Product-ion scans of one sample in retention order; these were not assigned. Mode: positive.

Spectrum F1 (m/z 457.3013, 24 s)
major [>15%]: [229.1549]
minor [<15%]: [110.0691 127.0849 131.1172 143.0820 171.0772 213.1236 226.1180 230.1562 279.1768]

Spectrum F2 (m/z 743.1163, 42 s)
major [>15%]: [105.0679 122.0957 622.0278 623.0284]
minor [<15%]: [123.0998 539.9946 624.0314 644.0069]

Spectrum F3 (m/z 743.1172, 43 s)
major [>15%]: [622.0273]
minor [<15%]: [105.0682 106.0735 122.0579 122.0967 621.9478 623.0298 624.0583 644.0110]

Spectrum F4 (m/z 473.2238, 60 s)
major [>15%]: [116.0691 195.0755 223.0707]
minor [<15%]: [159.0793 187.1117 196.0765 213.0835 224.0676 232.1432 294.1395 295.1505 322.1408]

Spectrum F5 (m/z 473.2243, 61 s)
major [>15%]: [195.0763 223.0712]
minor [<15%]: [70.0611 116.0682 143.1161 157.1311 159.1125 167.0800 169.0963 187.1018 196.0774 214.0950 224.0708 241.0822 294.1411 295.1462 322.1395]

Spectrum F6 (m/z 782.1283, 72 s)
major [>15%]: [144.0799 622.0296]
minor [<15%]: [145.0831 161.1074 162.1109 623.0314]

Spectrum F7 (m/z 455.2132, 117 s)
major [>15%]: [195.0764 223.0704]
minor [<15%]: [116.0701 122.0567 161.0689 166.0459 179.0759 196.0765 223.0339 224.0722 232.1423 294.1450 322.1371]

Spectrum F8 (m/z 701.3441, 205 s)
major [>15%]: [86.0972 104.0524 159.0581 220.1329 245.1858 248.1270 267.1165 275.1394 293.0949 294.0973 406.1811]
minor [<15%]: [136.0744 162.0544 189.0675 222.0940 225.1598 268.1154 295.0950 302.1509 407.1865 537.2708 555.2774]

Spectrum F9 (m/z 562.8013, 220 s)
major [>15%]: [215.1386 216.1411]
minor [<15%]: [70.0653 86.0972 120.0790 172.0724 183.1494 186.1219 199.0728 214.1170 217.0831 241.0913 268.1654 285.1548 316.1385 331.1252 353.1128 370.1349 388.1500 430.1901 485.1602 503.1623]

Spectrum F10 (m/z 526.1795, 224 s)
major [>15%]: [485.1499 486.1526 503.1627 504.1641]
minor [<15%]: [357.1707 369.1725 370.1814 375.1845 387.1863 388.1903 405.1967 406.1975 423.2077 467.1396 487.1529 505.1634 506.1679 507.1663 521.1682 523.3153 524.3047]

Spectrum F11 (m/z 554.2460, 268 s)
major [>15%]: [554.2462]
minor [<15%]: [148.0022 484.2497 500.2161 501.2148 502.2594 518.2265 519.2236 536.2361 537.2377 538.2368]

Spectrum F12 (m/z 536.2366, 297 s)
major [>15%]: [536.2342]
minor [<15%]: [241.1293 445.2195 447.2415 533.3461 534.3339]

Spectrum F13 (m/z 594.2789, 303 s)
major [>15%]: [518.1945 578.2627 578.2912 592.2610 594.2757]
minor [<15%]: [404.9797 560.2692 579.3074]

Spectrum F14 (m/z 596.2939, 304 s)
major [>15%]: [596.2933]
minor [<15%]: [463.2444 518.1971 534.2236 535.2164 542.2750 576.2390 576.2786 578.2856 579.2715 594.2728]

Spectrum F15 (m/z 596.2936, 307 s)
major [>15%]: [596.2938]
minor [<15%]: [186.0755 204.0837 542.2628 545.2553 560.2740 561.2759 576.2733 578.2814 579.2852 580.2463 580.3007 581.2828 582.2830 594.2779]

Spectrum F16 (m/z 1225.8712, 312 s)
major [>15%]: [355.2631 373.2735 374.2766 817.5820]
minor [<15%]: [356.2664 375.2793 391.2838 781.5621 799.5726 800.5750 818.5860 819.5887]

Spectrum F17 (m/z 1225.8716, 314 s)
major [>15%]: [355.2652 373.2735 374.2773]
minor [<15%]: [337.2486 356.2688 357.2754 358.2876 375.2740 391.2839 397.2756 556.6995 781.5612 799.5756 800.5714 817.5861 818.5817 820.5937]

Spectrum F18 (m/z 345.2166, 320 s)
major [>15%]: [85.0262 146.0588 147.0565 184.0763 219.0762 284.2002 285.1963 286.1993 345.2161]
minor [<15%]: [123.0547 160.0630 161.0685 162.0558 170.0609 172.0403 185.0703 187.0860 201.0666 201.1009 205.0649 206.0689 299.2078]

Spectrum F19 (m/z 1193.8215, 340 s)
major [>15%]: [413.2660 414.2700]
minor [<15%]: [415.2687 431.2794 803.5447 804.5448]

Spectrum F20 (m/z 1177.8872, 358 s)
major [>15%]: [357.2792 358.2823 375.2892 785.5933]
minor [<15%]: [339.2685 340.2718 359.2855 376.2925 393.2999 767.5826 768.5864 786.5967 787.6003]

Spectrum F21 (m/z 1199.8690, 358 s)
major [>15%]: [415.2823 416.2858 807.5748]
minor [<15%]: [417.2888 433.2931 434.2964 808.5782 809.5812]

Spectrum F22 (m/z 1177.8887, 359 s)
major [>15%]: [357.2791 358.2825 375.2894 785.5935]
minor [<15%]: [339.2686 340.2720 359.2853 376.2930 393.2997 767.5831 768.5867 786.5972 787.6002]

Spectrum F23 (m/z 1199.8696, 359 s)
major [>15%]: [415.2821 416.2855 807.5751]
minor [<15%]: [357.2788 413.2662 417.2889 433.2928 434.2955 808.5787 809.5811]

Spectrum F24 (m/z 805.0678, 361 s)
major [>15%]: [357.2787 413.2663 414.2697 415.2815 416.2851]
minor [<15%]: [339.2687 358.2815 411.2665 417.2890 433.2925 434.2957 447.2428 608.4192 608.9225]

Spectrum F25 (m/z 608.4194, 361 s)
major [>15%]: [357.2786 358.2811 429.2310 431.2469 447.2426 449.2567]
minor [<15%]: [195.1370 247.1705 275.2010 339.2657 402.2578 410.2587 410.7612 411.2647 411.7680 413.2385 430.2360 432.2502 448.2462 450.2601 465.2525 467.2698]

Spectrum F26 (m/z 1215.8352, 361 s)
major [>15%]: [821.5239 822.5281 823.5405 824.5447 825.5435]
minor [<15%]: [429.2335 431.2541 432.2594 435.2489 447.2417 449.2590 625.3746 625.8795 626.3873 626.8857 627.3915 819.5079 820.5143 823.0316 826.5510 827.5390]

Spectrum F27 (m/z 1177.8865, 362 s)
major [>15%]: [357.2786 358.2834 375.2879]
minor [<15%]: [339.2643 359.2841 373.2744 376.2951 785.5881 786.6019]

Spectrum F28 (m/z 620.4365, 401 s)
major [>15%]: [331.9532 393.9693 455.9877 475.9911 477.9901 540.0062 558.0179]
minor [<15%]: [269.9384 274.9301 287.9477 289.9426 290.9260 291.9372 309.9504 351.9615 395.9695 413.9758 415.9709 457.9803 478.9865 541.0037 559.0183]

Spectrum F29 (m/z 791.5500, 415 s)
major [>15%]: [415.2520 433.2626 434.2632 451.2731 452.2765 791.5495]
minor [<15%]: [359.2918 397.2456 416.2513 435.2617 437.2638 453.2755 469.2866]

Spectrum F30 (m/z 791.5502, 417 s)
major [>15%]: [415.2525 433.2633 451.2742 452.2798 791.5502]
minor [<15%]: [397.2384 416.2581 434.2614 453.2702]

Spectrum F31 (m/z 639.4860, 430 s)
major [>15%]: [321.2122 339.2208 357.2310 358.2331 375.2421 639.4882]
minor [<15%]: [213.9959 322.2118 340.2236 359.2320]

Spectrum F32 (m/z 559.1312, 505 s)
major [>15%]: [559.1301]
minor [<15%]: [209.0302 223.0611 224.0613 225.0587 226.0452 226.0632 227.0428 268.9956 281.0533 283.0480 283.2681 285.0132 287.0111 299.0619 300.0658 301.0594 355.0718 356.0703 357.0673 358.0675 373.0941]

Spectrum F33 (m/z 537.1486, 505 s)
major [>15%]: [223.0636 225.0417 266.9977 281.0497 285.0090 286.0104 299.0608 355.0701 356.0705 357.0652 371.1002]
minor [<15%]: [149.0440 256.2643 267.9977 268.9863 282.0510 282.2797 283.0395 287.0099 300.0652 372.0980 497.2769]

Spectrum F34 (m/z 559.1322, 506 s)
major [>15%]: [559.1323]
minor [<15%]: [175.0388 223.0629 224.0621 225.0438 226.0529 227.0437 266.9981 281.0503 282.0449 283.0453 286.0108 287.0067 299.0656 300.0581 301.0567 355.0754 356.0699 357.0670 358.0642]

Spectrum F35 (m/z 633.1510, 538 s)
major [>15%]: [633.1493]
minor [<15%]: [167.0543 223.0617 224.0653 225.0516 266.9955 268.9902 285.0078 286.0093 287.0101 299.0659 300.0608 301.0599 343.0130 355.0688 356.0684 357.0667 358.0684 359.0663 361.0279 372.0999 373.0975]

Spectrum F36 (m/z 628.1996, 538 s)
major [>15%]: [223.0628 225.0413 267.0000 281.0510 285.0104 299.0615 355.0698 356.0709 357.0685 359.0272 371.1011]
minor [<15%]: [73.0462 149.0430 207.0305 224.0640 286.0097 300.0647 301.0605 341.0168 360.0330 372.1002 429.0832]

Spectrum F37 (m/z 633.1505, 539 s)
major [>15%]: [357.0681 633.1491]
minor [<15%]: [73.0468 167.0547 223.0635 224.0635 225.0423 225.0613 267.9951 281.0496 283.0500 285.0102 287.0076 299.0619 300.0620 301.0590 355.0681 356.0695 358.0681 361.0266 373.1023 431.0851]

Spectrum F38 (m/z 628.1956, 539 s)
major [>15%]: [223.0632 225.0436 266.9980 281.0499 285.0095 299.0611 355.0692 356.0690 357.0693 359.0287 371.1005]
minor [<15%]: [73.0466 149.0431 167.0549 224.0640 286.0084 297.0824 300.0629 301.0606 341.0173 372.1009 429.0851]

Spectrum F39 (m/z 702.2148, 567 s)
major [>15%]: [223.0640 225.0453 281.0501 285.0087 297.0806 299.0607 341.0172 355.0696 356.0702 357.0706 359.0273 371.1008 429.0868]
minor [<15%]: [73.0444 167.0548 207.0321 267.0009 300.0586 360.0337 372.1041 373.0931 430.0887]

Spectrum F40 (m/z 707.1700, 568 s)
major [>15%]: [707.1683]
minor [<15%]: [223.0621 224.0649 225.0490 225.0565 281.0503 282.0505 286.0104 299.0632 300.0628 301.0565 343.0135 355.0697 356.0713 357.0703 358.0709 359.0277 360.0292 361.0284 371.1018 373.0983 431.0859]

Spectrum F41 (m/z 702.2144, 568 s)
major [>15%]: [223.0628 281.0503 285.0090 299.0606 341.0199 355.0694 356.0699 357.0665 359.0281 371.1005 429.0883]
minor [<15%]: [149.0452 167.0561 224.0643 225.0441 266.9977 297.0834 300.0626 342.0162 360.0277 372.1009 430.0879]

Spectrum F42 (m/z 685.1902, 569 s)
major [>15%]: [149.0424 223.0632 225.0430 285.0121 299.0624 341.0178 355.0688 356.0704 357.0648 359.0311 360.0294 371.1023 429.0886]
minor [<15%]: [73.0459 167.0555 266.9971 281.0516 300.0639 342.0177 361.0235 372.1017 430.0857]

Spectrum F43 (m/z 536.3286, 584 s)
major [>15%]: [253.0423 281.2987 282.2801 283.2796 299.3023 309.1034 365.1678 366.1702 421.2267 499.2737]
minor [<15%]: [225.0407 254.0452 284.2928 285.0129 300.3090 309.2745 310.1077 318.7921 327.1134 356.0734 363.1730 426.8049]

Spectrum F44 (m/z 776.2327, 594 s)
major [>15%]: [223.0624 281.0514 285.0071 299.0612 355.0695 356.0698 357.0686 359.0273 371.0999 429.0890]
minor [<15%]: [149.0434 167.0540 225.0442 266.9970 282.0511 297.0799 341.0155 361.0269 372.1005 430.0871 431.0868 445.1182]

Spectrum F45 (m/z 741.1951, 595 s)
major [>15%]: [147.0652 149.0433 167.0549 221.0846 225.0427 239.0938 281.0512 282.0501 299.0619 300.0619 301.0591 341.0176 355.0702 359.0281 360.0279 415.0344 416.0378]
minor [<15%]: [342.0192 343.0162 344.9779 361.0260 429.0874]

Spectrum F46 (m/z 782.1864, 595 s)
major [>15%]: [782.1875]
minor [<15%]: [223.0647 224.0641 227.0383 268.0010 283.0480 285.0124 299.0645 300.0632 301.0609 343.0171 355.0685 356.0689 357.0665 358.0666 359.0653 360.0271 361.0260 372.0993 373.0945 431.0882 432.0861]

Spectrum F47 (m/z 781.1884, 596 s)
major [>15%]: [355.0695 357.0673 781.1885]
minor [<15%]: [223.0636 225.0573 281.0528 285.0089 299.0616 300.0611 301.0599 341.0203 343.0174 356.0700 358.0692 359.0295 360.0288 361.0242 371.1015 372.1028 373.0988 429.0870 431.0896]

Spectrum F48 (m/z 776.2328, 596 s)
major [>15%]: [223.0628 281.0512 285.0092 299.0616 355.0699 356.0701 357.0676 359.0284 371.0995 429.0883]
minor [<15%]: [225.0435 266.9998 297.0816 300.0607 301.0581 341.0173 360.0299 372.1006 373.0946 430.0902 431.0862 445.1211]

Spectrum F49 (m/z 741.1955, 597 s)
major [>15%]: [147.0637 149.0443 167.0542 221.0833 225.0428 239.0937 281.0502 282.0515 299.0607 300.0623 301.0595 341.0161 344.9770 355.0700 359.0294 360.0268 415.0363]
minor [<15%]: [73.0460 285.0116 342.0188 416.0380 429.0889]

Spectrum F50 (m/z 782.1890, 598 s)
major [>15%]: [782.1890]
minor [<15%]: [149.0446 223.0644 225.0415 283.0479 285.0141 299.0627 300.0594 301.0623 341.0226 343.0173 355.0695 356.0690 357.0669 358.0643 359.0337 359.0633 360.0261 361.0266 362.0332 430.0865 432.0878]

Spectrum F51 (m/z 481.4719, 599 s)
major [>15%]: [226.2158 227.2195 243.2436 282.2795 283.2826]
minor [<15%]: [198.1856 225.2310 254.2449 281.2891 299.3015 310.3105 311.3192]

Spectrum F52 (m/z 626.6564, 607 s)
major [>15%]: [623.0300 624.0316]
minor [<15%]: [190.9032 223.0616 285.0116 290.9417 333.9560 355.0721 393.9660 394.9643 413.9749 415.9598 416.9761 476.9958 478.0005 478.9871 540.0051 541.0074 542.0099 559.0186 625.0341]

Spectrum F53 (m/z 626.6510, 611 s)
major [>15%]: [623.0328 624.0342]
minor [<15%]: [190.8999 223.0632 281.0535 299.0597 332.9493 355.0734 371.1044 393.9628 394.9703 395.9714 457.9840 476.9944 477.9892 478.9865 540.0044 541.0095 542.0116 559.0211 622.0262 625.0397]

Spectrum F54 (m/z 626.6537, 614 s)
major [>15%]: [623.0312 624.0327 625.0405]
minor [<15%]: [190.9019 225.0437 267.0018 351.9555 355.0690 393.9695 394.9812 414.9796 455.9935 456.9832 476.9968 477.9858 478.9914 540.0001 541.0106 542.0040 559.0240 560.0114 622.0297]

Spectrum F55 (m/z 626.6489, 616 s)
major [>15%]: [623.0297 624.0347]
minor [<15%]: [140.0679 191.9007 266.9970 331.9524 352.9687 355.0716 356.0569 371.0984 393.9643 415.9683 458.9860 475.9865 477.9925 540.0089 541.0051 542.0177 559.0175 622.0197 623.3673 625.0372]

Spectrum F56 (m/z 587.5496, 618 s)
major [>15%]: [587.5464]
minor [<15%]: [558.0145]

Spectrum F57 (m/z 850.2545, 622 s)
major [>15%]: [223.0629 281.0497 299.0619 341.0173 355.0688 356.0701 357.0668 359.0279 371.0999 372.1003 429.0867]
minor [<15%]: [225.0435 239.0949 266.9968 285.0081 297.0819 300.0617 360.0288 373.0889 430.0891 431.0882 445.1186]

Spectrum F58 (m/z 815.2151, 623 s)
major [>15%]: [149.0429 221.0831 239.0945 281.0515 285.0102 299.0619 341.0189 355.0706 356.0688 357.0658 359.0267 415.0378]
minor [<15%]: [147.0651 167.0556 225.0420 240.0937 282.0523 300.0647 301.0600 344.9758 360.0287 400.9900]

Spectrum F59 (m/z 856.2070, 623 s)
major [>15%]: [285.0107 299.0638 355.0688 356.0715 357.0681 358.0678 371.1002 372.1012 373.0960 431.0876 856.2079]
minor [<15%]: [149.0429 223.0650 225.0602 281.0530 283.0490 300.0604 359.0297 360.0311 361.0249 429.0885 432.0820]

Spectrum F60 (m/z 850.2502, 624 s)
major [>15%]: [223.0629 285.0094 299.0622 355.0697 356.0701 357.0681 359.0282 371.1006 429.0886]
minor [<15%]: [224.0644 225.0421 266.9984 281.0487 297.0820 300.0628 341.0179 360.0302 372.1015 373.0937 430.0891 431.0865 445.1204]

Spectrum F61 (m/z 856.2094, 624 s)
major [>15%]: [223.0627 285.0074 299.0602 355.0691 356.0712 357.0685 358.0709 361.0259 371.1011 373.0981 431.0899 856.2068]
minor [<15%]: [225.0522 300.0640 301.0604 343.0162 359.0266 359.0648 360.0280 372.1012 429.0848 430.0852]

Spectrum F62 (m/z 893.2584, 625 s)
major [>15%]: [223.0637 299.0620 341.0171 355.0692 356.0700 357.0690 359.0291 371.1021 429.0931]
minor [<15%]: [149.0432 221.0818 239.0973 281.0487 282.0528 285.0125 300.0596 361.0287 372.1013 415.0356 430.0925 431.0796 445.1158]

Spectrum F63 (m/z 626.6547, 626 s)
major [>15%]: [623.0322 624.0353]
minor [<15%]: [149.0435 190.9013 223.0591 285.0086 287.9513 292.9264 355.0703 394.9739 395.9758 455.9924 456.9909 476.9978 477.9813 478.9992 540.0120 541.0117 542.0021 559.0229 622.0333 625.0353]

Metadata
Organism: Acinonyx jubatus
Acquired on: maXis
Study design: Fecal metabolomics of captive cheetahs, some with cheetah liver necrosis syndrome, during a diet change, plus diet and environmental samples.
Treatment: pre-transition diet
Health: healthy
Material: feces
Data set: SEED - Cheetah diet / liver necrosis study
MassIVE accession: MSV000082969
